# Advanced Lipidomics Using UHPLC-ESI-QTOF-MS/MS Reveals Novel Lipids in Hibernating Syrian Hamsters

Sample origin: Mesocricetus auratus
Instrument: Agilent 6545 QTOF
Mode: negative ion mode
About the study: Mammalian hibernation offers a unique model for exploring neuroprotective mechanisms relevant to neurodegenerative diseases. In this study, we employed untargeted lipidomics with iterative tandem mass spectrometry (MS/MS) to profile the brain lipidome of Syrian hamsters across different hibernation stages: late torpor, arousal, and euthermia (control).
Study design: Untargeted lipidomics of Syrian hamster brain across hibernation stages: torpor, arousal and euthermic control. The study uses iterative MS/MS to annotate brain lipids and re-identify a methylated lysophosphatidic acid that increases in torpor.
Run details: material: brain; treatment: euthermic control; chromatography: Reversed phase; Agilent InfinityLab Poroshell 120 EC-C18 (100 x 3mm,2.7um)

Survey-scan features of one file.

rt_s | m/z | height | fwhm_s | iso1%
46 | 305.023 | 3.0e3 | 2 | -
46 | 222.097 | 2.6e3 | 2 | -
46 | 206.011 | 2.5e3 | 4 | -
46 | 103.040 | 2.5e3 | 4 | -
46 | 251.992 | 2.3e3 | 3 | -
46 | 333.094 | 2.2e3 | 2 | -
46 | 183.006 | 2.0e3 | 3 | -
46 | 252.145 | 2.0e3 | 2 | -
46 | 184.001 | 1.9e3 | 5 | -
46 | 101.072 | 1.9e3 | 6 | -
46 | 143.035 | 1.9e3 | 7 | -
46 | 283.116 | 1.7e3 | 6 | -
46 | 244.985 | 1.6e3 | 2 | -
46 | 233.078 | 1.5e3 | 3 | -
46 | 187.001 | 1.5e3 | 3 | -
46 | 213.015 | 1.1e3 | 2 | -
46 | 227.065 | 5.0e3 | 3 | -
46 | 223.019 | 4.2e3 | 3 | -
46 | 184.059 | 4.0e3 | 2 | -
46 | 228.039 | 3.5e3 | 2 | -
46 | 320.996 | 3.3e3 | 2 | -
46 | 325.126 | 2.6e3 | 5 | -
46 | 258.049 | 2.6e3 | 2 | -
46 | 243.039 | 2.6e3 | 2 | -
46 | 317.138 | 2.5e3 | 2 | -
46 | 131.071 | 2.5e3 | 3 | -
46 | 336.971 | 2.4e3 | 2 | -
46 | 418.974 | 2.3e3 | 2 | -
46 | 434.948 | 2.0e3 | 2 | -
46 | 298.113 | 1.9e3 | 3 | -
46 | 108.902 | 1.9e3 | 2 | -
46 | 311.114 | 1.9e3 | 8 | -
46 | 266.089 | 1.8e3 | 2 | -
46 | 314.088 | 1.6e3 | 2 | -
46 | 263.094 | 1.6e3 | 5 | -
46 | 402.999 | 1.6e3 | 2 | -
46 | 200.033 | 1.3e3 | 2 | -
46 | 109.039 | 1.3e3 | 6 | -
46 | 230.986 | 1.2e3 | 7 | -
46 | 326.109 | 1.2e3 | 2 | -
46 | 308.032 | 1.2e3 | 2 | -
46 | 317.099 | 1.0e3 | 2 | -
46 | 412.153 | 9.9e2 | 4 | -
46 | 197.020 | 9.6e2 | 3 | -
47 | 164.039 | 5.2e3 | 5 | -
47 | 107.036 | 3.2e3 | 4 | -
47 | 273.050 | 2.7e3 | 2 | -
47 | 238.994 | 2.3e3 | 2 | -
47 | 396.127 | 2.2e3 | 4 | -
47 | 131.045 | 2.0e3 | 9 | -
47 | 451.329 | 1.9e3 | 11 | -
47 | 363.131 | 1.8e3 | 3 | -
47 | 107.050 | 1.8e3 | 11 | -
47 | 246.039 | 1.5e3 | 2 | -
47 | 355.138 | 1.3e3 | 7 | -
47 | 267.963 | 1.1e3 | 2 | -
47 | 277.074 | 3.1e3 | 4 | -
47 | 239.091 | 2.3e3 | 5 | -
47 | 123.045 | 2.1e3 | 9 | -
47 | 187.043 | 1.8e3 | 3 | -
47 | 155.071 | 1.7e3 | 5 | -
47 | 153.055 | 1.7e3 | 13 | -
47 | 169.986 | 1.7e3 | 7 | -
47 | 385.150 | 1.6e3 | 6 | -
47 | 143.071 | 1.6e3 | 10 | -
47 | 287.087 | 1.4e3 | 3 | -
47 | 237.078 | 1.4e3 | 10 | -
47 | 367.142 | 1.4e3 | 4 | -
47 | 349.128 | 1.3e3 | 5 | -
47 | 329.086 | 1.1e3 | 2 | -
47 | 142.998 | 1.1e3 | 4 | -
48 | 189.057 | 3.3e3 | 2 | -
48 | 200.129 | 3.3e3 | 5 | -
48 | 143.107 | 2.7e3 | 4 | -
48 | 212.090 | 2.6e3 | 3 | -
48 | 109.029 | 2.1e3 | 10 | -
48 | 228.064 | 1.9e3 | 5 | -
48 | 203.084 | 1.6e3 | 5 | -
48 | 257.102 | 1.6e3 | 6 | -
48 | 161.059 | 1.4e3 | 6 | -
48 | 339.143 | 1.3e3 | 8 | -
48 | 279.087 | 1.2e3 | 5 | -
48 | 108.020 | 6.5e3 | 4 | -
48 | 114.024 | 5.3e3 | 4 | -
48 | 205.052 | 4.1e3 | 4 | -
48 | 117.036 | 2.3e3 | 2 | -
48 | 167.071 | 2.3e3 | 5 | -
48 | 221.081 | 2.2e3 | 5 | -
48 | 163.076 | 1.7e3 | 7 | -
48 | 191.071 | 1.6e3 | 6 | -
48 | 193.086 | 1.5e3 | 6 | -
48 | 293.103 | 1.5e3 | 6 | -
48 | 195.065 | 1.5e3 | 5 | -
48 | 149.044 | 1.5e3 | 6 | -
48 | 126.058 | 1.3e3 | 3 | -
48 | 211.097 | 1.2e3 | 12 | -
48 | 310.150 | 1.1e3 | 4 | -
48 | 204.056 | 1.0e3 | 4 | -
48 | 225.058 | 1.0e3 | 3 | -
48 | 272.086 | 9.9e2 | 6 | -
48 | 246.075 | 9.6e2 | 2 | -
49 | 165.055 | 4.4e3 | 4 | -
49 | 201.114 | 2.9e3 | 4 | -
49 | 217.107 | 2.3e3 | 3 | -
49 | 157.087 | 1.9e3 | 6 | -
49 | 113.097 | 1.6e3 | 4 | -
49 | 215.107 | 1.6e3 | 3 | -
49 | 262.050 | 1.5e3 | 4 | -
49 | 344.135 | 1.3e3 | 4 | -
49 | 280.983 | 1.3e3 | 7 | -
49 | 207.048 | 1.2e3 | 3 | -
49 | 286.102 | 1.1e3 | 4 | -
49 | 195.102 | 7.6e3 | 3 | 15
49 | 228.124 | 5.6e3 | 3 | -
49 | 159.102 | 3.1e3 | 4 | -
49 | 147.044 | 2.7e3 | 4 | -
49 | 295.118 | 2.6e3 | 8 | -
49 | 277.108 | 2.4e3 | 6 | -
49 | 223.097 | 2.3e3 | 8 | -
49 | 213.113 | 2.2e3 | 5 | -
49 | 149.060 | 2.2e3 | 6 | -
49 | 267.124 | 2.1e3 | 7 | -
49 | 141.092 | 2.0e3 | 8 | -
49 | 121.066 | 1.8e3 | 5 | -
49 | 265.106 | 1.6e3 | 6 | -
49 | 165.091 | 1.5e3 | 9 | -
49 | 209.080 | 1.4e3 | 4 | -
49 | 337.127 | 1.3e3 | 5 | -
49 | 255.123 | 1.3e3 | 8 | -
49 | 135.082 | 1.2e3 | 4 | -
49 | 351.145 | 1.2e3 | 6 | -
49 | 208.979 | 1.1e3 | 8 | -
49 | 330.980 | 1.1e3 | 4 | -
49 | 192.988 | 1.1e3 | 5 | -
49 | 323.149 | 1.1e3 | 11 | -
49 | 281.103 | 1.1e3 | 6 | -
49 | 333.160 | 1.1e3 | 5 | -
49 | 166.971 | 1.0e3 | 2 | -
49 | 249.026 | 1.0e3 | 5 | -
49 | 327.144 | 9.7e2 | 4 | -
50 | 365.196 | 8.2e3 | 4 | 23
50 | 383.207 | 5.2e3 | 5 | 22
50 | 127.113 | 3.7e3 | 4 | -
50 | 115.076 | 3.5e3 | 4 | -
50 | 253.082 | 3.5e3 | 3 | -
50 | 249.112 | 3.3e3 | 5 | -
50 | 235.097 | 3.2e3 | 4 | -
50 | 137.060 | 3.1e3 | 6 | -
50 | 399.201 | 3.1e3 | 5 | -
50 | 233.118 | 2.2e3 | 5 | -
50 | 123.081 | 1.8e3 | 8 | -
50 | 188.972 | 1.7e3 | 8 | -
50 | 385.222 | 1.4e3 | 6 | -
50 | 177.015 | 1.3e3 | 4 | -
50 | 321.132 | 1.3e3 | 8 | -
50 | 219.066 | 1.2e3 | 5 | -
50 | 233.052 | 1.2e3 | 6 | -
50 | 335.150 | 1.2e3 | 5 | -
50 | 269.033 | 1.1e3 | 5 | -
50 | 175.075 | 1.1e3 | 6 | -
50 | 379.175 | 1.1e3 | 6 | -
50 | 247.096 | 1.0e3 | 4 | -
50 | 187.976 | 1.0e3 | 6 | -
50 | 239.068 | 7.3e3 | 2 | -
50 | 347.185 | 4.6e3 | 8 | 28
50 | 363.181 | 4.0e3 | 4 | 32
50 | 168.966 | 3.7e3 | 6 | -
50 | 189.092 | 2.0e3 | 4 | -
50 | 168.042 | 1.9e3 | 12 | -
50 | 167.970 | 1.8e3 | 8 | -
50 | 205.086 | 1.8e3 | 6 | -
50 | 231.102 | 1.6e3 | 5 | -
50 | 139.113 | 1.6e3 | 9 | -
50 | 387.178 | 1.6e3 | 3 | -
50 | 403.175 | 1.3e3 | 9 | -
50 | 580.252 | 1.3e3 | 6 | -
50 | 562.242 | 1.2e3 | 4 | -
50 | 261.113 | 1.1e3 | 7 | -
50 | 192.026 | 1.1e3 | 7 | -
50 | 578.238 | 1.1e3 | 4 | -
50 | 435.199 | 1.0e3 | 4 | -
51 | 121.029 | 4.8e3 | 3 | -
51 | 228.160 | 2.9e3 | 2 | -
51 | 393.227 | 2.3e3 | 6 | -
51 | 251.128 | 2.3e3 | 8 | -
51 | 239.128 | 2.2e3 | 9 | -
51 | 279.123 | 2.2e3 | 6 | -
51 | 215.128 | 2.1e3 | 4 | -
51 | 405.189 | 1.9e3 | 9 | 30
51 | 345.169 | 1.8e3 | 4 | -
51 | 407.205 | 1.7e3 | 7 | -
51 | 411.238 | 1.7e3 | 7 | -
51 | 427.233 | 1.6e3 | 5 | -
51 | 343.212 | 1.6e3 | 8 | -
51 | 245.139 | 1.4e3 | 7 | -
51 | 283.155 | 1.4e3 | 7 | -
51 | 588.258 | 1.3e3 | 5 | -
51 | 137.097 | 1.2e3 | 10 | -
51 | 167.037 | 1.1e3 | 11 | -
51 | 261.134 | 1.1e3 | 8 | -
